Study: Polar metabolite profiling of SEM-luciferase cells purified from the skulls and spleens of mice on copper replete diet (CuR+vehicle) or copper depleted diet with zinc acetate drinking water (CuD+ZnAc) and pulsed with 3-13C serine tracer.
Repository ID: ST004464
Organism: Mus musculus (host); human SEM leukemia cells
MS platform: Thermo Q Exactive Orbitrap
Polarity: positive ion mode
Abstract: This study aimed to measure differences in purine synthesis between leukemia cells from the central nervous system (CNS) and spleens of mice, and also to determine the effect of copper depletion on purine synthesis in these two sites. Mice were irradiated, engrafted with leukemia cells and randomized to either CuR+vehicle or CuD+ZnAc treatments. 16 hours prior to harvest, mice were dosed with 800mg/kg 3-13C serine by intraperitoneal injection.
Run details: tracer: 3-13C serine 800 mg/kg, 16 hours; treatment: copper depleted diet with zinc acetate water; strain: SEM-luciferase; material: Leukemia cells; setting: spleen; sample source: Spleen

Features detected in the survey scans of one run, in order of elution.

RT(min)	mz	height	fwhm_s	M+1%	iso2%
5.73	854.859	6.5e4	9	-	-
5.73	256.257	6.2e4	8	-	-
5.73	452.369	5.7e4	12	-	-
5.75	165.086	4.4e5	6	-	-
5.75	388.029	4.2e5	7	-	-
5.75	304.055	2.5e5	6	-	-
5.75	278.078	1.1e5	13	-	-
5.75	250.086	9.5e4	16	-	-
5.75	441.921	7.5e4	12	-	-
5.75	482.876	7.5e4	9	-	-
5.75	456.891	6.4e4	9	-	-
5.75	88.021	6.2e4	20	-	-
5.75	240.155	5.0e4	15	-	-
5.77	123.096	1.9e5	21	-	-
5.77	477.921	1.1e5	10	-	-
5.77	448.951	8.5e4	15	-	-
5.77	173.164	7.1e4	10	-	-
5.77	552.010	7.0e4	10	-	-
5.77	422.361	6.9e4	22	-	-
5.77	858.868	6.4e4	16	-	-
5.77	462.336	6.1e4	13	-	-
5.77	449.312	6.0e4	7	-	-
5.79	466.879	4.4e5	15	19	19
5.79	367.075	9.3e4	5	-	-
5.79	410.918	7.4e4	10	-	-
5.81	846.876	2.1e5	14	38	-
5.81	260.178	7.6e4	20	-	-
5.85	332.047	4.1e5	5	-	-
5.85	347.056	3.3e5	5	-	-
5.85	288.218	8.7e4	19	-	-
5.85	208.131	6.2e4	6	-	-
5.85	408.346	5.9e4	13	-	-
5.86	136.112	7.1e4	35	-	-
5.86	180.138	6.7e4	24	-	-
5.86	109.101	5.9e4	15	-	-
5.86	274.266	5.6e4	9	-	-
5.88	128.143	3.5e5	14	-	-
5.88	242.218	1.4e5	24	-	-
5.88	150.091	1.1e5	14	-	-
5.88	240.191	4.9e4	12	-	-
5.88	163.147	4.5e4	10	-	-
5.90	183.061	2.1e5	36	-	-
5.90	241.150	1.6e5	26	-	-
5.90	496.909	1.1e5	34	-	-
5.90	764.543	1.0e5	13	57	-
5.90	224.125	6.4e4	23	-	-
5.90	362.141	5.8e4	14	-	-
5.90	634.419	5.3e4	10	-	-
5.90	280.181	5.2e4	12	-	-
5.90	210.183	5.0e4	13	-	-
5.92	118.122	3.8e5	17	-	-
5.92	459.949	2.8e5	37	-	-
5.92	500.341	1.8e5	10	-	-
5.92	874.872	6.2e4	9	-	-
5.92	225.193	5.0e4	12	-	-
5.92	172.096	4.7e4	5	-	-
5.94	122.089	1.2e5	17	-	-
5.94	493.283	7.9e4	17	-	-
5.94	116.074	7.5e4	7	-	-
5.96	75.075	4.9e5	29	-	-
5.96	70.065	2.1e5	23	-	-
5.96	500.972	1.0e5	43	-	-
5.96	378.950	8.9e4	13	-	-
5.96	163.111	8.1e4	17	-	-
5.96	170.096	6.0e4	9	-	-
5.96	165.113	4.7e4	10	-	-
5.98	332.047	4.0e5	8	-	-
5.98	347.056	3.0e5	6	-	-
5.98	491.954	1.3e5	9	-	-
5.98	166.051	1.2e5	31	-	-
5.98	305.145	1.0e5	16	-	-
5.98	199.000	8.2e4	21	-	-
5.98	487.330	7.9e4	20	-	-
5.98	121.087	7.8e4	9	-	-
5.98	203.137	7.8e4	15	-	-
5.98	188.211	7.0e4	19	-	-
5.98	230.171	7.0e4	5	-	-
5.98	520.299	6.5e4	34	-	-
5.98	840.539	5.3e4	6	-	-
5.98	152.106	5.2e4	8	-	-
6.00	261.123	2.0e5	89	-	-
6.00	356.152	6.5e4	9	-	-
6.02	123.116	6.3e4	17	-	-
6.02	238.085	5.4e4	15	-	-
6.04	206.075	2.5e5	26	-	-
6.04	167.048	1.5e5	31	-	-
6.04	129.104	9.6e4	8	-	-
6.04	600.434	8.2e4	21	-	-
6.08	168.011	2.4e5	8	-	-
6.08	342.087	7.1e4	12	-	-
6.10	348.978	1.2e5	6	-	-
6.12	852.861	2.4e5	33	39	28
6.12	159.076	2.1e5	17	-	-
6.12	176.127	1.9e5	15	-	-
6.12	513.053	1.6e5	28	-	-
6.12	750.527	1.2e5	10	-	-
6.12	858.868	1.1e5	12	-	-
6.12	455.006	7.6e4	17	-	-
6.12	766.500	6.1e4	36	-	-
6.14	90.091	5.2e5	19	-	-
6.14	388.968	3.1e5	14	-	-
6.14	710.965	1.9e5	9	-	-
6.14	229.150	1.8e5	24	-	-
6.14	212.116	1.6e5	17	-	-
6.14	347.092	1.1e5	14	-	-
6.14	271.035	9.7e4	10	-	-
6.14	311.042	8.9e4	6	-	-
6.14	144.157	8.6e4	34	-	-
6.14	126.054	7.1e4	58	-	-
6.14	309.215	7.0e4	14	-	-
6.14	113.071	6.3e4	31	-	-
6.14	313.248	6.3e4	6	-	-
6.16	542.926	4.2e5	15	21	-
6.16	680.997	3.4e5	12	-	-
6.16	311.026	3.1e5	16	-	-
6.16	101.107	2.6e5	15	-	-
6.16	784.928	2.1e5	13	-	-
6.16	486.326	1.8e5	19	-	-
6.16	129.104	1.5e5	7	-	-
6.16	197.137	1.5e5	18	-	-
6.16	431.054	1.1e5	10	-	-
6.16	773.324	9.5e4	7	-	-
6.16	751.530	9.4e4	7	-	-
6.16	441.038	9.2e4	7	-	-
6.16	630.016	9.1e4	7	-	-
6.16	250.982	7.8e4	8	-	-
6.17	327.018	3.8e5	15	-	-
6.17	806.910	1.9e5	12	-	-
6.17	287.243	7.9e4	16	-	-
6.17	343.243	7.6e4	38	-	-
6.19	130.122	8.7e4	6	-	-
6.21	397.052	1.8e5	15	-	-
6.21	299.026	1.1e5	10	-	-
6.23	226.119	5.2e5	76	-	-
6.23	162.008	1.8e5	78	-	-
6.23	331.050	9.4e4	8	-	-
6.25	480.086	4.1e5	17	-	-
6.25	559.965	2.1e5	15	-	-
6.25	459.048	1.6e5	9	-	-
6.25	189.123	1.1e5	5	-	-
6.27	485.041	4.5e5	17	-	-
6.27	462.066	3.9e5	8	-	-
6.27	249.102	3.8e5	16	-	-
6.27	190.107	3.0e5	18	-	-
6.27	506.224	1.8e5	79	-	-
6.27	401.049	1.8e5	13	-	-
6.27	533.097	1.6e5	13	-	-
6.27	318.067	1.5e5	29	-	-
6.27	515.087	1.5e5	13	-	-
6.27	386.150	1.5e5	7	-	-
6.27	128.034	1.5e5	13	-	-
6.27	357.065	1.4e5	25	-	-
6.27	303.057	1.3e5	12	-	-
6.27	416.326	1.2e5	5	-	-
6.27	447.029	1.2e5	14	-	-
6.27	160.180	1.1e5	19	-	-
6.27	140.034	1.1e5	28	-	-
6.27	558.900	1.0e5	10	-	-
6.27	305.130	9.3e4	36	-	-
6.29	183.028	5.4e5	15	-	-
6.29	442.074	5.2e5	17	-	-
6.29	450.144	4.6e5	12	-	-
6.29	278.078	4.2e5	21	-	-
6.29	123.044	4.0e5	13	-	-
6.29	453.148	3.8e5	10	-	-
6.29	814.432	3.6e5	25	53	-
6.29	518.224	3.5e5	83	-	-
6.29	260.069	3.4e5	18	-	-
6.29	184.060	2.4e5	20	-	-
6.29	169.169	2.3e5	83	-	-
6.29	442.338	2.2e5	76	-	-
6.29	152.070	2.0e5	79	-	-
6.29	167.033	1.9e5	16	-	-
6.29	410.947	1.6e5	8	-	-
6.29	282.123	1.4e5	73	-	-
6.29	736.510	1.3e5	27	-	-
6.29	152.034	1.3e5	27	-	-
6.29	196.096	1.3e5	9	-	-
6.29	369.060	1.1e5	13	-	-
6.29	335.044	1.1e5	15	-	-
6.29	163.038	1.0e5	8	-	-
6.31	702.979	5.4e5	17	29	-
6.31	141.018	5.0e5	15	-	-
6.31	173.081	4.9e5	14	-	-
6.31	144.096	4.9e5	14	-	-
6.31	113.023	4.8e5	16	-	-
6.31	149.044	3.8e5	14	-	-
6.31	173.044	3.7e5	12	-	-
6.31	267.040	3.3e5	21	-	-
6.31	458.281	3.2e5	111	-	-
6.31	499.038	3.0e5	14	-	-
6.31	426.346	3.0e5	75	-	-
6.31	185.044	3.0e5	15	-	-
6.31	554.083	2.9e5	15	-	-
6.31	389.012	2.8e5	21	-	-
6.31	155.033	2.8e5	14	-	-
6.31	129.064	2.5e5	13	-	-
6.31	786.569	2.3e5	64	60	-
6.31	371.040	2.3e5	18	-	-
6.31	363.075	2.2e5	46	-	-
6.31	424.067	2.1e5	16	-	-
6.31	577.061	2.1e5	15	-	-
6.31	159.149	2.1e5	76	-	-
6.31	382.115	2.1e5	21	-	-
6.31	288.067	2.1e5	16	-	-
6.31	147.043	2.1e5	15	-	-
6.31	489.332	2.0e5	23	-	-
6.31	349.060	1.9e5	15	-	-
6.31	336.151	1.8e5	16	-	-
6.31	366.035	1.7e5	13	-	-
6.31	342.990	1.7e5	14	-	-
6.31	441.078	1.6e5	13	-	-
6.31	181.049	1.6e5	16	-	-
6.31	761.557	1.6e5	29	-	-
6.31	199.059	1.4e5	13	-	-
6.31	87.044	1.3e5	14	-	-
6.31	378.151	1.2e5	10	-	-
6.31	333.286	1.2e5	37	-	-
6.31	591.150	1.2e5	7	-	-
6.31	612.966	1.2e5	14	-	-
6.31	201.039	1.0e5	13	-	-
6.33	112.095	1.6e5	35	-	-
6.33	382.324	1.5e5	71	-	-
6.33	296.086	1.4e5	21	-	-
6.33	456.891	1.4e5	32	-	-
6.33	155.070	1.3e5	7	-	-
6.33	302.045	1.3e5	13	-	-
6.33	230.171	1.3e5	8	-	-
6.33	242.061	1.2e5	17	-	-
6.35	194.112	2.1e5	15	-	-
6.35	119.049	1.8e5	14	-	-
6.35	366.121	1.6e5	20	-	-
6.35	129.091	1.5e5	15	-	-
6.35	179.033	1.4e5	16	-	-
6.35	191.033	1.3e5	16	-	-
6.35	150.997	1.2e5	5	-	-
6.35	174.076	1.2e5	9	-	-
6.37	156.149	3.1e5	68	-	-
6.37	569.076	2.0e5	12	-	-
6.37	271.054	1.5e5	22	-	-
6.37	324.203	1.5e5	54	-	-
6.37	186.148	1.3e5	8	-	-
6.37	147.091	1.3e5	13	-	-
6.37	187.097	1.2e5	10	-	-
6.37	124.039	1.1e5	77	-	-
6.37	188.091	1.0e5	10	-	-
6.39	367.031	5.1e5	20	-	-
6.39	300.190	2.9e5	82	-	-
6.39	251.179	2.2e5	81	-	-
6.39	247.161	2.1e5	86	-	-
6.39	461.181	2.0e5	24	-	-
6.39	548.096	1.9e5	12	-	-
6.39	300.057	1.6e5	21	-	-
6.39	758.537	1.3e5	16	-	-
6.39	242.170	1.3e5	8	-	-
6.39	189.086	1.3e5	21	-	-
6.39	283.069	1.2e5	49	-	-
6.39	217.068	1.1e5	13	-	-
6.39	172.115	1.0e5	12	-	-
6.40	182.164	4.4e5	71	-	-
6.40	146.081	2.6e5	16	-	-
6.40	207.016	2.4e5	67	-	-
6.40	788.584	2.1e5	22	-	-
6.40	156.080	1.7e5	60	-	-
6.40	193.001	1.5e5	61	-	-
6.40	115.050	1.5e5	54	-	-
6.40	324.276	1.2e5	38	-	-
6.40	224.125	1.1e5	35	-	-
6.40	408.286	1.1e5	45	-	-
6.42	239.144	5.1e5	79	-	-
6.42	461.332	2.6e5	114	-	-
6.42	370.149	1.8e5	71	-	-
6.42	203.061	1.5e5	61	-	-
6.42	658.476	1.3e5	57	-	-
6.42	343.243	1.2e5	10	-	-
6.42	752.374	1.2e5	13	-	-
6.42	174.127	1.2e5	51	-	-
6.42	96.080	1.1e5	9	-	-
6.42	746.572	1.1e5	19	-	-
6.42	126.054	1.0e5	25	-	-
6.42	187.180	9.2e4	21	-	-
6.44	98.071	3.9e5	23	-	-
6.44	438.196	2.9e5	78	-	-
6.44	460.028	2.9e5	22	-	-
6.44	136.086	2.7e5	7	-	-
6.44	210.195	2.3e5	76	-	-
6.44	113.071	2.2e5	23	-	-
6.44	294.072	1.9e5	28	-	-
6.44	115.086	1.7e5	13	-	-
6.44	125.082	1.6e5	8	-	-
6.44	512.383	1.6e5	59	-	-
6.44	112.075	1.6e5	52	-	-
6.44	366.281	1.5e5	61	-	-
6.44	136.111	1.5e5	12	-	-
6.44	143.081	1.3e5	44	-	-
6.44	384.291	1.2e5	24	-	-
6.44	445.309	1.2e5	6	-	-
6.44	267.076	1.1e5	12	-	-
6.44	305.130	1.0e5	17	-	-
6.46	204.085	2.2e5	71	-	-
6.46	208.101	1.9e5	15	-	-
6.46	144.138	1.4e5	83	-	-
6.46	95.060	1.2e5	25	-	-
6.46	242.207	1.1e5	50	-	-
6.48	329.034	3.1e5	35	-	-
6.48	449.312	1.3e5	31	-	-
6.48	338.143	9.4e4	31	-	-
6.50	144.101	1.6e5	43	-	-
6.52	385.055	4.5e5	26	-	-
6.52	257.021	2.1e5	13	-	-
6.52	140.034	1.0e5	32	-	-
6.54	97.076	4.0e5	16	-	-
6.54	368.081	1.4e5	15	-	-
6.54	446.359	9.3e4	35	-	-
6.56	191.163	1.1e5	27	-	-
6.56	156.987	1.1e5	39	-	-
6.58	151.097	5.2e5	7	-	-
6.58	136.086	4.8e5	5	-	-
6.58	154.097	4.4e5	16	-	-
6.58	125.070	3.9e5	61	-	-
6.58	255.037	3.8e5	9	-	-
6.58	166.097	2.8e5	10	-	-
6.58	165.113	2.7e5	31	-	-
6.58	125.082	2.4e5	8	-	-
6.58	126.066	2.2e5	21	-	-
6.58	459.049	2.2e5	14	-	-
6.58	207.122	2.0e5	58	-	-
6.58	129.102	1.5e5	24	-	-
6.58	173.091	1.5e5	22	-	-
6.58	125.107	1.4e5	24	-	-
6.58	185.091	1.3e5	7	-	-
6.58	128.953	1.3e5	21	-	-
6.58	377.307	1.1e5	6	-	-
6.58	118.090	1.0e5	12	-	-
6.58	424.330	9.5e4	6	-	-
6.60	202.179	2.3e5	181	-	-
6.60	236.010	2.1e5	24	-	-
6.60	411.355	2.0e5	80	-	-
6.60	288.218	1.2e5	28	-	-
6.60	290.231	9.1e4	10	-	-
6.60	243.959	7.8e4	9	-	-
6.64	815.435	8.9e4	12	-	-
6.66	597.937	1.8e5	20	-	-
6.66	124.039	1.1e5	14	-	-
6.68	164.066	2.8e5	50	-	-
6.68	77.091	1.0e5	10	-	-
6.69	431.359	4.8e5	67	-	-
6.69	85.076	3.8e5	6	-	-
6.69	174.997	2.8e5	59	-	-
6.69	255.003	1.9e5	50	-	-
6.69	266.165	1.6e5	53	-	-
6.69	137.065	1.0e5	15	-	-
6.69	118.081	1.0e5	23	-	-
6.69	420.296	1.0e5	12	-	-
6.69	328.991	9.2e4	13	-	-
6.69	228.155	8.8e4	7	-	-
6.69	159.076	7.9e4	12	-	-
6.71	191.102	5.4e5	19	-	-
6.71	214.069	4.8e5	17	-	-
6.71	354.320	4.5e5	81	-	-
6.71	302.232	4.0e5	76	-	-
6.71	214.178	4.0e5	88	-	-
6.71	708.482	3.2e5	63	-	-
6.71	345.065	3.2e5	47	-	-
6.71	236.994	2.7e5	51	-	-
6.71	353.308	1.8e5	90	-	-
6.71	208.168	1.8e5	84	-	-
6.71	256.221	1.5e5	65	-	-
6.71	380.100	1.3e5	19	-	-
6.71	330.250	1.1e5	21	-	-
6.71	156.065	1.1e5	28	-	-
6.71	133.079	1.1e5	14	-	-
6.71	368.145	7.8e4	6	-	-
6.73	138.091	2.4e5	97	-	-
6.73	151.029	1.6e5	29	-	-
6.73	250.172	1.4e5	48	-	-
6.73	391.068	1.2e5	16	-	-
6.73	186.112	1.1e5	21	-	-
6.73	191.142	1.1e5	24	-	-
6.73	445.310	1.0e5	10	-	-
6.73	172.096	9.3e4	10	-	-
6.73	556.409	7.9e4	8	-	-
6.73	332.317	7.6e4	8	-	-
6.75	166.053	4.2e5	19	-	-
6.75	276.068	9.4e4	24	-	-
6.75	225.045	9.2e4	8	-	-
6.75	209.011	7.8e4	9	-	-
6.77	283.181	1.1e5	17	-	-
6.77	230.002	1.1e5	9	-	-
6.77	123.080	1.0e5	15	-	-
6.77	519.227	9.4e4	42	-	-
6.77	126.127	8.3e4	10	-	-
6.79	273.246	2.8e5	59	-	-
6.79	154.043	1.2e5	29	-	-
6.79	426.102	9.7e4	16	-	-
6.79	354.211	8.3e4	10	-	-
6.81	397.357	1.1e5	10	-	-
6.81	337.315	1.0e5	21	-	-
6.81	436.317	9.7e4	14	-	-
6.81	813.654	9.7e4	12	-	-
